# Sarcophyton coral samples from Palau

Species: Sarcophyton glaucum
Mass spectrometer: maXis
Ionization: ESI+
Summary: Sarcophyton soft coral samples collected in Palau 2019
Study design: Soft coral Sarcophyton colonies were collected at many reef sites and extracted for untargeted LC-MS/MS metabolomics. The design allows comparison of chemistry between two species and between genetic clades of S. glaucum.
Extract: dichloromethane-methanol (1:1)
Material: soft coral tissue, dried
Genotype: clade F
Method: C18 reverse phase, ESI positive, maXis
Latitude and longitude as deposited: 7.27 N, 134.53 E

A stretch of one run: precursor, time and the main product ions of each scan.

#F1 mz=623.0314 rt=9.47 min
-----
(623.0314 999)
(540.0033 796)
(477.9845 307)
(558.0157 255)
(475.9908 189)
(393.9625 181)
(455.9841 141)
(413.9686 113)
(331.9435 90)
(541.0068 88)
(415.9659 83)
(341.1997 68)
(457.9768 57)
(621.4460 57)
(325.2032 52)
(371.2104 49)
(351.9498 48)
(323.1857 46)
(289.9296 43)
(269.9243 40)
(353.9461 40)
-----

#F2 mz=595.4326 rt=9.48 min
-----
(595.4325 999)
(593.4164 286)
(339.1827 225)
(337.1670 212)
(341.1983 158)
(343.2133 98)
(338.1725 50)
(340.1849 49)
(342.2014 41)
(318.2387 33)
(317.2345 27)
(147.0923 23)
(304.2242 23)
(187.1286 20)
(303.2216 18)
(592.6725 16)
(119.0547 16)
(185.1107 15)
(579.4349 14)
(173.1096 14)
(319.2132 13)
(323.1888 13)
-----

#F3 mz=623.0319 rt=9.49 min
-----
(623.0316 999)
(540.0033 795)
(477.9860 299)
(558.0148 255)
(455.9815 148)
(393.9644 148)
(475.9892 141)
(415.9636 119)
(413.9687 101)
(331.9429 90)
(541.0045 74)
(351.9498 62)
(457.9762 61)
(353.9473 54)
(289.9282 45)
(323.1860 44)
(341.1985 41)
(559.0163 38)
(125.9634 38)
(287.9336 37)
(621.4536 36)
(339.1832 36)
-----

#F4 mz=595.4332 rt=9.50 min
-----
(595.4322 999)
(337.1666 771)
(593.4160 513)
(339.1817 318)
(341.1978 248)
(338.1704 155)
(343.2149 126)
(340.1857 65)
(342.2024 53)
(193.0648 42)
(121.0726 25)
(211.0780 22)
(344.2187 21)
(323.1878 20)
(592.6721 19)
(319.2164 18)
(147.0898 17)
(592.4299 17)
(93.0380 17)
(125.0671 16)
-----

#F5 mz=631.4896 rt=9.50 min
-----
(629.4565 999)
(628.4437 987)
(353.1992 733)
(631.4834 535)
(325.2016 216)
(354.2030 154)
(373.2264 133)
(375.2431 129)
(151.0509 98)
(343.2131 83)
(327.2210 71)
(299.1867 51)
(324.1942 51)
(323.1858 50)
(341.1978 49)
(253.1786 47)
(326.2045 47)
(629.5837 46)
(359.2097 42)
(342.1988 42)
(161.1105 42)
(374.2300 41)
-----

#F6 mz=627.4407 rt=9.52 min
-----
(627.4401 999)
(625.4272 257)
(353.1991 251)
(325.2013 83)
(323.1852 83)
(371.2116 75)
(341.1987 71)
(624.0335 60)
(354.2024 49)
(624.5187 48)
(343.2136 37)
(373.2252 36)
(327.2169 30)
(369.1951 28)
(357.1918 27)
(339.1826 20)
(624.4202 20)
(159.0942 20)
(253.1789 19)
(624.4669 18)
(342.2010 17)
(372.2149 17)
-----

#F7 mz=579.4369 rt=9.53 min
-----
(579.4368 999)
(577.4215 244)
(323.1863 38)
(327.1838 33)
(325.1695 21)
(293.1935 17)
(576.4089 16)
(339.1809 15)
(325.2021 12)
(121.0717 12)
(159.0924 11)
(133.0751 10)
(324.1874 9)
(157.0768 8)
(149.0720 8)
(285.2057 7)
(561.4246 7)
(295.2103 6)
(93.0372 6)
(161.0708 5)
(326.2076 5)
(109.0679 5)
-----

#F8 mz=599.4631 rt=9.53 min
-----
(599.4629 999)
(597.4471 959)
(341.1984 323)
(596.4351 297)
(343.2140 148)
(342.2005 64)
(340.1839 52)
(344.2215 41)
(345.2293 27)
(339.1825 27)
-----

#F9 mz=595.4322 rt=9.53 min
-----
(595.4326 999)
(337.1664 963)
(593.4167 658)
(341.1985 304)
(339.1819 271)
(338.1691 240)
(343.2142 77)
(340.1837 63)
(342.1991 45)
(592.6736 23)
(149.0709 21)
(592.4359 21)
(204.1180 19)
-----

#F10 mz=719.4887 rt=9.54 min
-----
(355.2145 999)
(659.4656 888)
(719.4886 430)
(660.4698 410)
(356.2190 232)
(661.4732 89)
(184.0504 71)
(315.2218 55)
(416.2724 50)
(151.0500 33)
(717.5211 31)
(357.2232 31)
(289.2028 24)
(168.0786 24)
(717.4797 23)
(327.2166 21)
(662.4737 21)
(579.4378 20)
-----

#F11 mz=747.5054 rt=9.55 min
-----
(747.5049 999)
(184.0517 285)
(497.3050 152)
(491.2589 68)
(498.3083 43)
(313.2629 23)
(492.2617 21)
(603.5335 19)
(185.0552 16)
(744.5872 16)
(239.2210 13)
(353.2921 12)
(745.5908 12)
(604.5341 10)
(579.4347 10)
(475.3238 9)
(499.3115 8)
(95.0529 6)
(745.5417 6)
(389.1859 6)
(314.2660 6)
(745.5020 6)
-----

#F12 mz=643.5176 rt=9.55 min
-----
(518.4901 999)
(500.4783 918)
(262.2377 682)
(519.4938 369)
(501.4825 345)
(280.2495 251)
(641.4681 235)
(520.5002 160)
(341.1968 141)
(263.2415 122)
(502.4899 104)
(640.4617 99)
(264.2531 72)
(581.4515 72)
(281.2532 66)
(339.1837 66)
(325.2037 64)
(627.4554 56)
(334.3004 48)
(625.5050 43)
(245.2103 42)
(357.1942 41)
-----

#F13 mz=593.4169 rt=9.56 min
-----
(337.1665 999)
(593.4167 572)
(338.1701 250)
(339.1821 144)
(341.1993 85)
(591.4354 31)
(591.4067 31)
(340.1858 21)
-----

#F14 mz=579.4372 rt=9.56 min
-----
(577.4206 999)
(579.4346 892)
(327.1820 298)
(323.1863 189)
(293.1946 88)
(325.1683 78)
(576.4123 76)
(325.2026 73)
(577.4955 58)
(324.1897 45)
(576.4669 42)
(295.2112 38)
(339.1802 38)
(201.1443 37)
(159.0925 37)
(135.0900 32)
(121.0722 30)
(187.1264 29)
(145.0749 28)
(147.0913 27)
(107.0518 25)
(149.0712 24)
-----

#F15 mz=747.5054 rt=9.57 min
-----
(747.5057 999)
(184.0516 490)
(497.3046 201)
(491.2594 73)
(498.3079 59)
(185.0543 35)
(603.5322 32)
(353.2947 30)
(492.2611 28)
(313.2610 24)
(744.5891 24)
(745.5931 20)
(604.5357 17)
(389.1880 17)
(239.2186 12)
(86.0620 11)
(354.2981 11)
(124.9717 11)
(475.3242 10)
-----

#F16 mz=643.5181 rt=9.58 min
-----
(518.4904 999)
(500.4794 974)
(262.2380 760)
(501.4813 400)
(519.4934 399)
(280.2497 282)
(641.4697 230)
(520.5013 156)
(502.4907 154)
(263.2405 122)
(640.4628 120)
(585.4480 101)
(341.1985 79)
(281.2532 71)
(325.2034 64)
(264.2498 62)
(339.1828 59)
(625.5068 59)
(581.4487 53)
(245.2092 45)
(355.1781 44)
(385.2258 42)
-----

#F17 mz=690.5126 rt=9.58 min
-----
(690.5117 999)
(438.2950 358)
(626.5135 267)
(374.2944 135)
(627.5168 134)
(439.3004 89)
(687.4822 69)
(688.4850 39)
(375.2996 35)
(628.5259 33)
(376.3069 21)
(440.2924 21)
(490.4601 18)
(275.1841 15)
(385.2248 15)
(371.2105 14)
(555.4751 13)
(627.4388 12)
(628.4656 10)
(676.4958 10)
(629.4673 10)
(675.4780 10)
-----

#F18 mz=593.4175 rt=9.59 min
-----
(593.4166 999)
(339.1822 704)
(337.1664 391)
(341.1976 345)
(591.4298 160)
(340.1880 142)
(323.1856 136)
(338.1707 75)
(427.3080 44)
(577.4246 36)
(590.4688 35)
(159.0948 34)
(119.0562 33)
(121.0730 30)
(147.0909 26)
(563.4061 25)
(159.0529 24)
(342.2004 24)
(109.0711 23)
(579.4352 23)
(241.1794 21)
(95.0530 20)
-----

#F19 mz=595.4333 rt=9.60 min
-----
(595.4327 999)
(339.1822 539)
(593.4175 363)
(341.1987 188)
(337.1673 150)
(340.1860 121)
(323.1875 85)
(343.2155 58)
(342.2014 32)
(338.1712 29)
(577.4202 26)
(427.3129 21)
(592.6734 19)
(563.4017 19)
(592.4426 18)
(324.1940 16)
(159.0564 14)
(299.1899 13)
(133.0753 13)
(593.6788 11)
-----

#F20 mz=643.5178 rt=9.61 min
-----
(500.4785 999)
(518.4905 986)
(262.2375 729)
(501.4836 403)
(519.4938 387)
(303.1431 343)
(641.4695 317)
(280.2501 277)
(520.5034 223)
(502.4915 218)
(640.4651 193)
(263.2401 150)
(264.2523 134)
(356.1838 127)
(341.1972 120)
(325.2028 76)
(339.1834 74)
(581.4507 62)
(357.1909 53)
(521.5080 52)
(503.4940 51)
(385.2268 47)
-----

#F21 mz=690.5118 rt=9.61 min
-----
(690.5099 999)
(687.4811 421)
(438.2943 341)
(688.4859 283)
(374.2929 221)
(626.5130 212)
(627.5150 143)
(385.2285 127)
(627.4598 97)
(439.2950 67)
(151.0504 61)
(490.4577 57)
(383.2108 47)
(629.4559 45)
(491.4622 42)
(387.2394 41)
(628.5195 41)
(343.2180 38)
(357.2266 38)
(168.0795 37)
(389.2515 37)
(371.2110 35)
-----

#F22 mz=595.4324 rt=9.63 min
-----
(595.4314 999)
(339.1821 574)
(593.4169 193)
(340.1860 140)
(337.1671 129)
(341.1966 89)
(338.1711 29)
(323.1862 22)
(343.2139 18)
(342.2007 16)
(592.4335 14)
-----

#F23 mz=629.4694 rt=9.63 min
-----
(629.4705 999)
(627.4479 945)
(373.2257 211)
(626.4388 188)
(371.2108 159)
(325.2028 144)
(569.4514 142)
(626.5355 108)
(323.1880 91)
(341.1986 86)
(570.4543 54)
(567.4382 51)
(326.2050 45)
(327.2180 43)
(372.2114 39)
(374.2302 38)
(357.1992 34)
(343.2124 32)
(342.2044 27)
(370.2000 27)
(311.2056 22)
(147.0918 21)
-----

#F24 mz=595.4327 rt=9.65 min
-----
(595.4324 999)
(339.1827 363)
(337.1669 98)
(593.4170 81)
(340.1855 77)
(341.1968 45)
(338.1690 21)
(342.1981 8)
-----

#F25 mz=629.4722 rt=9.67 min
-----
(629.4723 999)
(627.4512 745)
(373.2265 245)
(371.2099 209)
(325.2042 95)
(626.4375 80)
(626.5350 65)
(374.2289 61)
(567.4355 59)
(341.1993 46)
(372.2146 44)
(569.4539 42)
(323.1878 41)
(343.2120 38)
(627.5374 37)
(327.2156 36)
(568.4376 29)
(326.2059 22)
(339.1826 17)
(357.2010 16)
(369.1971 16)
(342.2013 15)
-----

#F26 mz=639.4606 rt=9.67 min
-----
(500.4778 999)
(639.4606 930)
(518.4904 900)
(262.2373 669)
(637.4473 526)
(280.2488 227)
(581.4526 226)
(339.1820 188)
(383.2107 167)
(519.4930 164)
(579.4356 160)
(501.4842 160)
(636.5148 144)
(325.2047 133)
(577.4229 125)
(357.1921 108)
(133.0744 107)
(385.2248 102)
(356.1848 94)
(109.0709 89)
(355.1797 88)
(119.0563 86)
-----

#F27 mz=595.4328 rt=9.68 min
-----
(595.4324 999)
(339.1826 408)
(340.1860 87)
(337.1666 60)
(593.4167 53)
(341.1957 30)
(338.1713 12)
-----

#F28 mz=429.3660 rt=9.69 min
-----
(165.0673 999)
(163.0871 179)
(205.1017 175)
(177.0687 174)
(429.3643 165)
(191.0858 148)
(149.0710 126)
(166.0717 107)
(219.1194 93)
(137.0679 51)
(175.0888 49)
(233.1357 41)
(159.0923 38)
(135.0523 37)
(247.1507 32)
(139.0494 30)
(173.1101 29)
(215.1240 29)
(201.1091 28)
(177.1049 28)
(95.0537 28)
(173.0736 25)
-----

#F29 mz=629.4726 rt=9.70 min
-----
(629.4724 999)
(627.4526 890)
(371.2104 472)
(567.4370 227)
(373.2254 220)
(626.4421 144)
(568.4376 106)
(325.2015 105)
(372.2163 101)
(626.5341 100)
(323.1870 70)
(627.5352 60)
(327.2177 48)
(326.2033 47)
(569.4510 41)
(341.1962 37)
(374.2290 31)
(343.2150 30)
(339.1806 25)
(570.4546 20)
-----

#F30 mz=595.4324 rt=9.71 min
-----
(595.4320 999)
(337.1666 689)
(593.4169 527)
(339.1819 391)
(341.1978 230)
(338.1692 134)
(340.1862 104)
(323.1863 61)
(342.2000 49)
(159.0541 38)
(343.2143 27)
(577.4189 20)
(592.4456 16)
(324.1904 15)
-----

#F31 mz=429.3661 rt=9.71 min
-----
(165.0671 999)
(149.0701 194)
(205.1026 181)
(163.0898 180)
(177.0685 177)
(166.0705 152)
(429.3659 138)
(191.0858 93)
(219.1187 88)
(427.1999 66)
(201.1071 65)
(135.0523 64)
(137.0683 60)
(164.0924 57)
(275.1860 53)
(233.1372 52)
(427.2950 45)
(401.3396 42)
(121.0740 42)
(179.0861 40)
(109.0704 39)
(289.2039 39)
-----

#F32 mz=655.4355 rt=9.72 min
-----
(353.1986 999)
(655.4412 745)
(653.4418 594)
(597.4493 297)
(354.2020 248)
(355.2133 183)
(532.5116 138)
(303.2177 137)
(652.5115 107)
(514.4979 105)
(276.2566 105)
(401.2183 98)
(151.0507 93)
(403.1994 87)
(341.1986 87)
(397.1896 78)
(253.1776 77)
(595.4318 71)
(397.2315 67)
(211.1296 66)
(334.2985 63)
(356.3422 61)
-----

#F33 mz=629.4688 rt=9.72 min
-----
(629.4672 999)
(627.4540 855)
(567.4368 343)
(371.2097 323)
(325.2036 164)
(373.2261 147)
(626.5347 147)
(626.4399 129)
(568.4386 98)
(329.1996 90)
(323.1862 87)
(341.1984 87)
(372.2140 81)
(327.2162 80)
(569.4520 75)
(197.0756 69)
(213.1083 59)
(297.1711 56)
(311.1871 56)
(195.0965 49)
(169.0784 47)
(326.2063 43)
-----

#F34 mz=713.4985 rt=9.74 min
-----
(713.4981 999)
(369.1947 170)
(429.2180 82)
(653.4755 46)
(711.5396 43)
(370.1980 37)
(710.5361 28)
(654.4794 26)
(430.2216 25)
(387.2061 18)
(329.1996 13)
(297.1722 9)
(646.5380 8)
(213.1089 8)
(371.2036 8)
(343.1791 6)
(388.2108 6)
(315.1841 6)
(454.2928 5)
(137.0697 5)
(189.1055 5)
-----

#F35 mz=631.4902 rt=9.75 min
-----
(629.4700 999)
(373.2255 330)
(628.4554 160)
(327.2171 107)
(329.1995 92)
(374.2293 91)
(197.0749 88)
(297.1720 82)
(279.1591 73)
(213.1075 71)
(325.2024 69)
(311.1880 55)
(195.0950 41)
(253.1420 34)
(169.0781 32)
(371.2110 30)
(372.2169 29)
(330.2024 29)
(151.0525 26)
(185.1112 25)
(326.2037 25)
(255.1596 24)
-----

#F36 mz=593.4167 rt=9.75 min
-----
(341.1978 999)
(339.1830 619)
(593.4160 260)
(340.1858 129)
(337.1675 120)
(591.4344 94)
(342.2018 70)
(319.2150 67)
(323.1866 49)
(338.1690 35)
(167.0827 31)
(149.0706 26)
(577.4232 23)
(121.0714 23)
-----

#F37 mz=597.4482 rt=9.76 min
-----
(597.4478 999)
(595.4322 454)
(341.1982 389)
(339.1825 196)
(343.2136 114)
(342.2018 87)
(340.1859 47)
(344.2180 21)
(323.1858 14)
(594.4211 10)
-----

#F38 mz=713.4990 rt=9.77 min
-----
(713.4985 999)
(711.5397 407)
(369.1947 190)
(710.5403 78)
(429.2182 70)
(653.4783 57)
(370.1962 39)
(387.2051 27)
(454.2904 24)
(646.5433 22)
(651.5012 21)
(654.4763 20)
(430.2231 16)
(710.6285 16)
(350.2953 16)
(390.2875 15)
(395.2482 14)
(329.2006 14)
(184.0522 13)
(371.2025 13)
(652.4917 11)
(655.4913 9)
-----

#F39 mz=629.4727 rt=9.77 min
-----
(629.4733 999)
(373.2263 666)
(627.4501 358)
(374.2296 164)
(371.2102 133)
(626.5339 49)
(341.1989 46)
(626.4452 36)
(327.2172 35)
(325.2015 34)
(627.5350 32)
(323.1868 28)
(372.2138 27)
(375.2349 26)
(299.1876 24)
(567.4387 22)
(219.1187 20)
(253.1785 19)
(342.2036 19)
(370.1985 17)
(569.4517 16)
(187.0898 15)
-----

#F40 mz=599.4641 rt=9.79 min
-----
(599.4638 999)
(597.4473 276)
(343.2142 250)
(596.4361 112)
(341.1975 83)
(344.2179 54)
(340.1861 42)
(339.1829 34)
(555.4724 18)
(342.2016 16)
(345.2231 8)
-----

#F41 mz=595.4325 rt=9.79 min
-----
(595.4322 999)
(339.1824 654)
(343.2138 332)
(341.1972 185)
(340.1858 149)
(593.4180 115)
(337.1672 64)
(323.1866 43)
(577.4204 32)
(592.4400 29)
(555.4726 27)
(344.2171 24)
(342.2014 21)
(324.1890 14)
(441.3283 14)
-----

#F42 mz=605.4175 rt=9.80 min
-----
(353.1988 999)
(605.4185 597)
(602.4780 524)
(603.4424 241)
(354.2019 213)
(603.4902 205)
(145.0759 89)
(281.1788 77)
(351.2393 76)
(323.1838 75)
(299.1888 72)
(346.2289 65)
(183.0943 55)
(219.1178 54)
(171.0955 54)
(345.2286 52)
(355.2054 52)
(159.0940 51)
(253.1792 49)
(107.0542 47)
(147.0928 46)
(161.1092 46)
-----

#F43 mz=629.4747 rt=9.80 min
-----
(627.4577 999)
(629.4715 799)
(371.2104 726)
(373.2253 328)
(372.2131 165)
(626.5339 152)
(626.4425 115)
(374.2299 88)
(325.2021 72)
(341.1974 56)
(323.1867 47)
(327.2173 45)
(569.4487 40)
(375.2388 35)
(567.4375 32)
(84.9943 29)
(343.2126 25)
(326.2041 21)
-----

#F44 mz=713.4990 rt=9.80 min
-----
(713.4987 999)
(711.5404 760)
(369.1949 202)
(429.2177 107)
(710.5384 51)
(653.4763 49)
(654.4844 26)
(414.2959 26)
(710.6342 24)
(350.2957 23)
(430.2201 23)
(108.0171 22)
(370.2006 19)
(184.0522 19)
(711.6370 18)
(454.2891 15)
-----

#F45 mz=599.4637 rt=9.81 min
-----
(599.4642 999)
(597.4480 726)
(343.2144 251)
(341.1981 197)
(596.4362 161)
(339.1827 61)
(344.2182 61)
(340.1857 60)
(342.2019 42)
(345.2277 18)
-----

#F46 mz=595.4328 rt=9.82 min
-----
(595.4329 999)
(339.1831 567)
(341.1976 295)
(343.2138 219)
(593.4182 153)
(340.1859 138)
(323.1870 94)
(337.1675 85)
(342.2014 57)
(577.4218 55)
(592.4428 39)
(339.2888 33)
(365.1998 25)
(324.1886 22)
(578.4227 19)
(553.4589 19)
(238.2363 17)
(297.2776 14)
(555.4738 12)
(151.0868 12)
-----

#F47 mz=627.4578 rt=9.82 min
-----
(627.4578 999)
(371.2106 710)
(625.4414 285)
(372.2144 174)
(373.2243 134)
(624.5195 93)
(369.1939 84)
(341.1992 68)
(325.2007 66)
(624.0290 54)
(624.4642 46)
(323.1862 40)
(84.9947 39)
(567.4373 35)
(569.4500 32)
(327.2199 28)
(374.2286 26)
(297.1918 24)
(343.2145 24)
(571.4736 23)
(311.2079 22)
(339.1825 22)
-----

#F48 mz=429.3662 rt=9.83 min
-----
(165.0676 999)
(177.0686 192)
(205.1025 174)
(429.3656 172)
(163.0883 166)
(191.0858 139)
(166.0711 133)
(149.0708 107)
(219.1183 86)
(137.0694 71)
(175.0895 54)
(233.1346 40)
(167.0469 39)
(151.0498 37)
(135.0542 32)
(189.1066 31)
(303.2186 29)
(206.1040 29)
(247.1529 28)
(187.0893 27)
(201.1068 26)
(159.0922 26)
-----

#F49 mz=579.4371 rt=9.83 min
-----
(579.4374 999)
(577.4208 194)
(323.1871 117)
(260.2215 32)
(324.1922 30)
(325.1996 25)
(280.2504 22)
(109.0711 15)
(133.0748 14)
(203.0851 13)
(151.0858 13)
(261.2238 12)
(123.0888 12)
(278.2322 12)
(147.0913 11)
(121.0726 10)
(327.2173 10)
(95.0531 10)
(321.2281 9)
(376.3154 8)
(123.0522 8)
(281.2522 8)
-----

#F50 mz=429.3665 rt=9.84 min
-----
(165.0673 999)
(163.0878 193)
(177.0687 172)
(205.1029 169)
(191.0852 158)
(429.3658 141)
(149.0707 140)
(166.0706 132)
(219.1192 93)
(137.0690 60)
(175.0891 53)
(135.0539 45)
(233.1357 45)
(201.1066 37)
(177.1043 34)
(192.0892 30)
(167.0464 29)
(178.0721 27)
(173.1099 26)
(206.1056 25)
(247.1532 25)
(159.0920 25)
-----

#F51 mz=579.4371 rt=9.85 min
-----
(579.4371 999)
(577.4213 106)
(323.1863 84)
(325.2031 19)
(324.1905 19)
(260.2220 12)
(109.0704 7)
(133.0750 6)
(147.0903 6)
(280.2513 5)
(95.0539 5)
(179.0829 5)
-----

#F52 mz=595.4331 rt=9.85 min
-----
(595.4329 999)
(339.1826 449)
(341.1982 291)
(343.2133 160)
(323.1862 150)
(593.4227 140)
(592.4404 130)
(340.1839 104)
(342.2013 52)
(337.1649 52)
(324.1926 44)
(577.4200 44)
(473.3572 27)
(555.4720 26)
(321.1703 24)
(325.2002 21)
(339.2899 21)
(553.4575 21)
(535.4096 18)
(592.6733 18)
(475.3698 18)
(365.2007 15)
-----

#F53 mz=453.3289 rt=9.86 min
-----
(187.0155 999)
(188.0188 149)
(453.3241 135)
(451.2132 40)
(189.0177 35)
(85.0663 29)
(167.1220 28)
(95.0547 27)
(123.0135 26)
(205.0256 25)
(93.0375 23)
(282.2996 22)
-----

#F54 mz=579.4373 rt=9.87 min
-----
(579.4367 999)
(323.1870 142)
(577.4213 72)
(324.1913 32)
(325.2019 21)
(95.0178 7)
(321.1707 6)
(123.0881 6)
(276.2537 6)
(133.0742 5)
(327.2176 5)
-----

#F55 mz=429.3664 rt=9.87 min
-----
(165.0674 999)
(163.0881 203)
(205.1025 178)
(177.0685 168)
(191.0857 158)
(429.3657 137)
(149.0703 124)
(166.0710 110)
(219.1189 101)
(137.0697 63)
(175.0889 56)
(201.1068 44)
(177.1046 38)
(247.1509 35)
(135.0536 33)
(233.1351 31)
(109.0714 31)
(159.0914 27)
(139.0486 26)
(189.1054 26)
(173.1096 25)
(187.0908 25)
-----

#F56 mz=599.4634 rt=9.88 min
-----
(597.4472 999)
(599.4641 940)
(341.1985 233)
(596.4366 191)
(343.2136 150)
(325.2044 48)
(342.2021 46)
(186.1275 38)
(340.1850 36)
(344.2177 34)
(339.1827 28)
(324.1902 28)
(475.3694 24)
-----

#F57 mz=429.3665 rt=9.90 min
-----
(165.0673 999)
(163.0879 209)
(191.0849 197)
(177.0688 193)
(205.1025 188)
(149.0714 161)
(429.3651 146)
(219.1197 133)
(166.0714 124)
(175.0878 62)
(137.0705 60)
(201.1074 54)
(159.0924 49)
(233.1364 40)
(187.0914 39)
(427.2962 38)
(139.0480 35)
(177.1033 31)
(173.1076 29)
(206.1071 28)
(247.1522 28)
(215.1240 27)
-----

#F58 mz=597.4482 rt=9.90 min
-----
(597.4479 999)
(595.4329 767)
(341.1985 190)
(343.2130 178)
(339.1829 175)
(323.1868 127)
(325.2022 77)
(342.2027 46)
(321.1718 42)
(344.2179 37)
(340.1869 36)
(594.4229 34)
(577.4196 28)
(441.3258 25)
(324.1910 25)
(475.3725 23)
(581.4558 20)
(578.4237 18)
(553.4609 17)
(159.0922 16)
-----

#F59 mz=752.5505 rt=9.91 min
-----
(752.5501 999)
(749.5199 842)
(750.5250 456)
(688.5502 353)
(497.3041 159)
(689.5522 151)
(276.2532 95)
(692.5322 64)
(496.3018 61)
(628.5249 60)
(372.2777 51)
(493.2755 50)
(436.2772 49)
(432.3034 46)
(498.3111 41)
(629.5311 35)
(690.5566 34)
(693.5330 31)
(529.4934 28)
(361.2641 24)
(184.0518 23)
(558.5260 21)
-----

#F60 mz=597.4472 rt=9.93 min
-----
(597.4479 999)
(595.4327 429)
(343.2139 99)
(341.1975 95)
(339.1812 75)
(323.1862 42)
(342.2012 23)
(321.1718 21)
(577.4256 20)
(344.2186 19)
(340.1863 17)
(324.1927 14)
(594.4207 14)
(581.4539 11)
(325.1981 9)
-----
